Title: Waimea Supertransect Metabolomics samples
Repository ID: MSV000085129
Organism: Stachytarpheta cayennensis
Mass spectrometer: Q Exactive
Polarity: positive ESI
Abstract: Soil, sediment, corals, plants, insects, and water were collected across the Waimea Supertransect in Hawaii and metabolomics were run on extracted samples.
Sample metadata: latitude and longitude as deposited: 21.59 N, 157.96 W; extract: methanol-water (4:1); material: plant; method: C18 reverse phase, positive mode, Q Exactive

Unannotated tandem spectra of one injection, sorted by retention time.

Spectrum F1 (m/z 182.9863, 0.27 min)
113.9638	100
141.9585	22
131.9742	13
159.9689	8
97.9691	4

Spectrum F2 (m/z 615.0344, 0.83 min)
143.0014	100
205.0016	90
124.9910	83
248.9914	73
404.9973	73
186.9911	69
423.0074	40
98.9756	37
161.0120	34
223.0125	24
317.0177	23
84.9601	23
267.0018	23
168.9807	20
230.9808	17
211.0276	14
361.0078	12
299.0073	12
386.9869	11
116.9858	11
158.9965	9
342.9965	9

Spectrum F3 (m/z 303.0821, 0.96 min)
141.0525	100
140.0345	93
262.0689	79
141.0382	54
232.2755	53
187.9761	49
161.9335	48
229.8012	48
158.8670	48
181.2023	48
250.8528	45

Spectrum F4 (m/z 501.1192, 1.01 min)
147.0027	100
381.0758	51
103.0133	48
441.0974	31
177.0134	26
241.0287	24
237.0345	22
501.1175	20
199.0184	11
213.0328	11
187.0179	9
145.0233	9
207.0236	9
104.9925	7
301.0504	6
377.1052	6
279.0445	6
267.0450	4

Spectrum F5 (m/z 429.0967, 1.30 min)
237.0342	100
161.0183	58
147.0391	13
229.1012	12
191.0288	12
175.0340	8
118.9716	6
120.9873	4

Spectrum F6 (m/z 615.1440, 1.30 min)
249.0278	100
307.0329	71
132.9808	47
190.9861	46
231.0172	38
129.0223	37
114.9704	37
208.9967	34
423.0809	29
150.9913	26
147.0327	20
347.0643	16
205.0381	14
187.0276	12
289.0587	7
267.0386	6
325.0429	6
306.9984	5
245.0334	5
173.0120	4
159.0325	4
361.0802	4

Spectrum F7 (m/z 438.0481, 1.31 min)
220.0025	100
319.9815	56
90.9481	43
202.9999	41
290.0437	38
321.9971	37
259.9973	36
194.0233	34
245.9816	30
159.0101	28
173.9971	28
176.0128	28
130.9790	27
228.0441	24
247.9973	22
131.9504	22
246.9896	21
185.9971	19
204.0077	19
286.0500	17
217.9871	16
227.0362	16

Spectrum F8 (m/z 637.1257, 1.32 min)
369.0468	100
311.0411	88
445.0637	85
223.0616	62
293.0304	62
252.9994	55
271.0098	55
154.9626	29
307.0456	23
181.0146	19
383.0629	16
329.0154	13
387.0579	13
209.0097	12
194.9942	12
241.0718	8
325.0568	8
213.0048	6
369.0105	5
289.0217	5

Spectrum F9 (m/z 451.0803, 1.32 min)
259.0162	100
197.0159	42
161.0183	24
215.0524	17
269.0938	17
237.0342	10
187.0317	7
120.9871	6
201.0105	6

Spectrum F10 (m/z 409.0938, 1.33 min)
229.1012	100
257.0959	18
227.0854	18
163.0541	17
273.0905	11
291.1009	9
245.0963	7
229.0688	6
191.0501	5
247.1131	5
257.0601	4
255.0807	4
335.0909	4

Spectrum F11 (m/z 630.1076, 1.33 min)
319.9818	100
321.9969	64
220.0028	63
259.9971	61
245.9819	54
203.0002	34
290.0443	33
228.0443	24
173.9974	23
194.0235	22
176.0137	21
90.9482	21
286.0499	21
257.9824	20
159.0104	19
362.0285	17
201.9923	16
247.9980	15
275.9912	15
130.9791	14
291.9890	14
268.0386	13

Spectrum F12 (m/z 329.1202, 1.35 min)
329.1201	100
226.0157	22
148.9531	15
203.0000	12
246.9894	10
144.9944	7
113.9639	6
90.9482	5
167.0308	4
102.9482	4
206.9944	3
221.0108	3
259.9975	3
175.0054	2
203.0525	2
156.9950	2
163.0052	2
130.9789	2
200.9855	2
132.9582	2
166.9633	1
155.9871	1

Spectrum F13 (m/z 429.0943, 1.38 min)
237.0342	100
161.0183	53
191.0289	11
147.0392	11
175.0338	7
229.1011	6
237.0003	5
118.9718	4

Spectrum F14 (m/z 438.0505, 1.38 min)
220.0024	100
319.9826	63
90.9481	53
203.0001	50
290.0446	45
321.9981	42
194.0235	39
259.9971	38
245.9822	38
176.0126	37
219.9675	37
159.0101	31
131.9502	31
173.9968	29
247.9967	27
319.9459	26
130.9792	26
228.0447	23
145.9659	23
161.9612	22
204.0077	21
106.9431	19

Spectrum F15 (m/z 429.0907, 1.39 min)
237.0341	100
161.0183	54
191.0287	14
147.0391	9
175.0339	8
236.9998	7
229.1011	7
132.9871	5
118.9713	5

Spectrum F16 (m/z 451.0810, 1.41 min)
259.0161	100
197.0159	50
161.0181	25
154.9689	15
237.0348	13
120.9874	10
201.0115	8
269.0948	7
187.0323	6
215.0530	6
258.9780	6

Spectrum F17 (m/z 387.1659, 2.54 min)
387.1621	100
203.0524	67
193.0492	26
207.0648	21
165.0542	8
179.0703	5
175.0386	5
211.0599	4
189.0544	4
207.0990	3

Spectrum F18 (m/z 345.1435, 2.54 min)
345.1428	100
163.0602	45
328.2468	15
327.1305	12
266.2477	5
274.2006	3
268.2253	2
273.0950	2

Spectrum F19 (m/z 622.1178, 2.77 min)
209.0806	100
275.9922	39
410.0291	34
307.9968	33
277.0001	31
177.0543	22
191.0699	22
195.0651	14
263.9717	13
235.9759	9
396.0345	8
209.9612	7
149.0596	7
185.9608	6
215.9712	5
159.0439	5
322.0135	5
378.0234	5
321.0057	5
233.9819	5
334.0121	4
169.9661	4

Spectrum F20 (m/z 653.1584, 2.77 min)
261.0277	100
219.0173	63
279.0382	53
321.0486	34
158.9964	29
469.1014	22
201.0064	22
607.1564	18
98.9756	17
411.1985	17
185.0116	15
385.0806	13
487.1113	9
451.0914	9
237.0272	8
265.0381	8
363.0594	7
170.9964	7
479.0869	6
245.0335	6
511.1100	5
143.0017	5

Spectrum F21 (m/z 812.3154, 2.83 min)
209.0805	100
177.0544	28
191.0700	16
195.0649	14
149.0595	8

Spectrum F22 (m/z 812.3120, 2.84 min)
209.0805	100
177.0544	26
191.0700	15
195.0649	13
149.0595	8

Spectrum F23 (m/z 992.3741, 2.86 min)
209.0806	100
177.0544	21
191.0700	15
195.0649	13
149.0596	7

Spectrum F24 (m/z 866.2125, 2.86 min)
209.0806	100
307.9970	77
410.0289	68
191.0702	38
263.9712	25
177.0544	23
235.9762	19
322.0126	18
195.0651	15
294.0015	15
520.0855	13
275.9910	12
304.0020	12
340.0238	9
280.0026	9
159.0441	9
312.0297	8
248.9849	8
207.9818	7
266.9943	7
215.9718	6
392.0186	6

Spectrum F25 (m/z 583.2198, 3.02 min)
583.2204	100
389.1776	28
565.2110	17
353.1564	12
547.1996	12
195.1344	10
371.1657	8
447.1866	3
335.1449	3
526.5629	2
151.0007	2
379.0353	2
107.0858	2
340.3398	2
126.9440	2
84.0940	1

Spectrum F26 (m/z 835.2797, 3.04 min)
429.1361	100
447.1830	69
411.1989	13
217.0472	6

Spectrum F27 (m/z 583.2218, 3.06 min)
583.2195	100
389.1787	27
353.1587	15
447.1854	14
195.1356	12
547.1995	10
565.2087	10
371.1674	8
515.2118	5
504.4075	4
547.8467	4
165.8290	3
165.8433	3
311.2960	3
216.0962	3
192.9211	3
478.9962	3
162.8757	3
195.0124	3
166.8309	3
210.7906	3
75.0669	3

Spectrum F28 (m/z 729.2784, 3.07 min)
729.2787	100
535.2369	58
711.2649	18
693.2538	16
517.2256	12
391.1906	8
243.2237	6

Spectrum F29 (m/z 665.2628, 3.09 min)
665.2653	100
471.2173	27
277.1775	23
647.2484	17
455.2234	17
435.1989	15
259.1663	13
453.2106	13
199.0215	8
419.2013	8
261.1817	8
220.8162	6
142.9040	6
469.8525	6
139.1631	5

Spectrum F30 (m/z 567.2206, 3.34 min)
359.2035	100
391.1932	73
517.2253	38
549.2592	27
355.1722	23
373.1837	18
197.1507	18
535.2354	16
181.0109	9
341.1924	6
523.2349	6
151.0003	6
329.1932	6
155.0313	5
417.2088	4

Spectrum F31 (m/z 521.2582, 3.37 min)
133.1012	100
521.2551	70
143.1065	54
125.0961	48
219.1741	31
105.0702	29
167.1428	29
107.0858	23
147.1167	21
149.1324	18
145.1010	18
81.0704	17
201.1635	16
159.1167	15
121.1012	14
95.0859	13
119.0856	13
109.1014	12
93.0703	11
131.0855	9
79.0547	8
161.1326	8

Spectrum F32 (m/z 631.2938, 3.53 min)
631.2933	100
451.2292	22
203.0524	16
381.1874	15
425.2506	14
419.2033	11
198.0224	6
349.1598	5
423.2336	5
323.0540	4
599.2670	4
199.0252	4
201.0374	3
262.0383	3
216.0334	3
181.0497	3
214.0175	3
259.1677	2
451.1675	2
455.2248	2
263.0411	2
421.2214	2

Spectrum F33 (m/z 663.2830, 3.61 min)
663.2826	100
439.2296	45
469.2400	13
403.2090	12
437.2142	11
645.2728	10
151.0000	9
199.0211	9
245.1870	8
249.0574	8
453.2463	7
455.2248	7
261.1816	7
613.2430	6
419.2018	5
181.0105	5
451.2281	4
217.0317	4
215.0162	4
243.1720	4
401.1944	4
247.0411	4

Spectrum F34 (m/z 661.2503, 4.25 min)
619.2396	100
661.2493	52
559.2177	33
618.2312	18
472.1748	16
556.1935	13
431.1716	9
629.2241	7
587.2151	7
457.1508	6
531.2246	6
497.1819	4
590.2367	4

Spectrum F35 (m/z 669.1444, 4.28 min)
286.0467	100
461.0860	56
287.0544	23
190.0623	14
257.0440	11
258.0519	6
189.0544	5

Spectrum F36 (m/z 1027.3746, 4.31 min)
229.0467	100
437.1201	92
455.1309	68
405.0942	26
595.2340	21
197.0205	20
231.0615	17
198.0291	13
373.0689	12
423.1047	11
199.0362	9
377.1001	6

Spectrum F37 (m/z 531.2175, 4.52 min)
405.2240	100
185.0419	73
104.9925	39
445.2169	31
283.1640	5
116.9927	5
183.0270	4

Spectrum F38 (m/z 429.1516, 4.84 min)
191.0699	100
159.0439	39
190.0621	30
189.0543	29
221.0803	28
397.1273	25
365.1012	22
217.0468	9
161.0595	8
193.0857	6
347.0907	6
175.0387	6
131.0489	5
165.0904	4

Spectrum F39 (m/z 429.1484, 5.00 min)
191.0700	100
190.0622	37
189.0544	36
397.1271	34
159.0438	33
221.0803	31
365.1006	24
217.0466	16
175.0389	8
161.0590	7
193.0862	7
347.0901	6
337.1062	5
131.0489	5
249.0724	4

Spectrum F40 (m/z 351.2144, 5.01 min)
351.2134	100
195.0997	12
271.1318	7
309.7989	7
319.0958	6
333.1404	5
90.9770	5
270.0462	5
95.0857	5
92.9305	4

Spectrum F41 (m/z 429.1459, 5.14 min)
191.0701	100
159.0438	37
190.0624	35
189.0545	33
221.0801	33
397.1277	30
365.1005	22
217.0466	10
161.0597	10
347.0903	7
193.0856	6
175.0386	6
131.0493	5
337.1084	5
119.0859	4
277.0858	4

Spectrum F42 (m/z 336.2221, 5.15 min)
336.2225	100
95.0860	15
81.0704	14
158.9637	5
93.0701	5
99.8659	5
193.1510	5
81.0751	5
104.0722	5

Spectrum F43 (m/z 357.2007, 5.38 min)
357.2009	100
220.9343	35
90.9769	26
257.1102	13
243.0970	11
288.9219	9
339.1908	7
296.2936	3
340.2792	3
128.9662	3

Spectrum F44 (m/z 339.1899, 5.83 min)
339.1901	100
321.1799	20
269.1120	14
254.0816	3
139.0106	3
159.9853	3
241.1174	3
107.8614	3

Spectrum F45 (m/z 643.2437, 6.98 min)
583.2184	100
643.2468	77
555.2238	33
496.1717	13
441.1934	12
469.1870	10
467.1727	7
468.1800	6
615.2412	5

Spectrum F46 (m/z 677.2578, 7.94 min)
617.2362	100
595.2560	52
200.9527	11
624.7664	7
309.8143	7
87.1028	6

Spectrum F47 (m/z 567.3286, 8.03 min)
567.3282	100
226.9516	16
90.9771	14
158.9636	8
528.7728	5
246.9297	5

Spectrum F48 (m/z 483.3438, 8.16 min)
165.0884	100
483.3426	33
465.3318	33
366.2877	20
396.3001	13
337.2505	9
309.7865	8
395.2921	8
123.0423	6
162.8443	6
266.1754	4
116.8634	4
103.0743	4

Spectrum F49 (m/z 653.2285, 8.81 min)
559.2067	100
603.1984	41
593.2122	39
609.2442	32
577.2169	21
635.2228	13
537.2244	13
575.2092	11
236.9600	7
202.8401	6
440.0500	6
383.8319	6
156.9967	6
354.9580	6
521.5402	6
606.5005	6
417.7903	6
135.9934	5

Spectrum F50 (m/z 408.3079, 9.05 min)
250.1770	100
81.0190	67
94.0265	36
221.1753	31
266.1724	23
164.1045	17
150.0891	14
206.1520	13
178.1206	12
192.1351	11
108.0419	9
136.0736	7
206.1145	5
99.8848	5
123.0658	5
322.7195	5
309.7706	5

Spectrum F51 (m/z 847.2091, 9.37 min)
90.9771	100
158.9640	63
643.2531	43
226.9518	32
115.1475	6
511.0449	6
111.8418	5
510.1387	5
750.4976	5
391.3478	5
176.8327	5
508.2201	5
442.6797	5
124.0251	5
88.9268	5
306.3753	5
78.0930	4
75.9186	4

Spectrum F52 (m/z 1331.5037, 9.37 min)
643.2525	100
665.2313	24
91.9529	11
579.4557	8
159.9411	6
103.0815	5

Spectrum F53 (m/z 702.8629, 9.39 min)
226.9511	100
158.9639	59
90.9770	51
362.9282	8
226.9721	5

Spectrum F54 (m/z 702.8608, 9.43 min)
226.9512	100
158.9639	65
90.9772	57
362.9258	14

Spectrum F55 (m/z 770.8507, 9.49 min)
226.9513	100
158.9639	69
90.9771	52
362.9259	11
309.8041	6
430.9120	5
83.0361	4
259.0838	4
501.5173	4
338.8781	4

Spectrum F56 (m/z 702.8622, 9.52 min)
226.9511	100
158.9640	56
90.9771	55
362.9256	14

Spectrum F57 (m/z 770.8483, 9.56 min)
226.9511	100
158.9639	66
90.9771	56
362.9264	12
430.9139	5

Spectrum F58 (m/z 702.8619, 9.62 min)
226.9511	100
158.9639	65
90.9771	52
362.9259	13

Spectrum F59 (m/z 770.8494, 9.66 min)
226.9512	100
158.9638	73
90.9771	61
362.9265	17
430.9151	5

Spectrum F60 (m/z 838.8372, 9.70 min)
226.9512	100
158.9640	64
90.9771	51
362.9255	16
430.9150	10

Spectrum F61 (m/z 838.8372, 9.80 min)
226.9511	100
158.9640	61
90.9770	43
362.9265	17
430.9135	7

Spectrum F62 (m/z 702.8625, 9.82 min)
226.9512	100
158.9640	66
90.9771	53
362.9263	13

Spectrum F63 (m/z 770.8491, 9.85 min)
226.9513	100
158.9639	64
90.9771	46
362.9256	11
430.9139	4
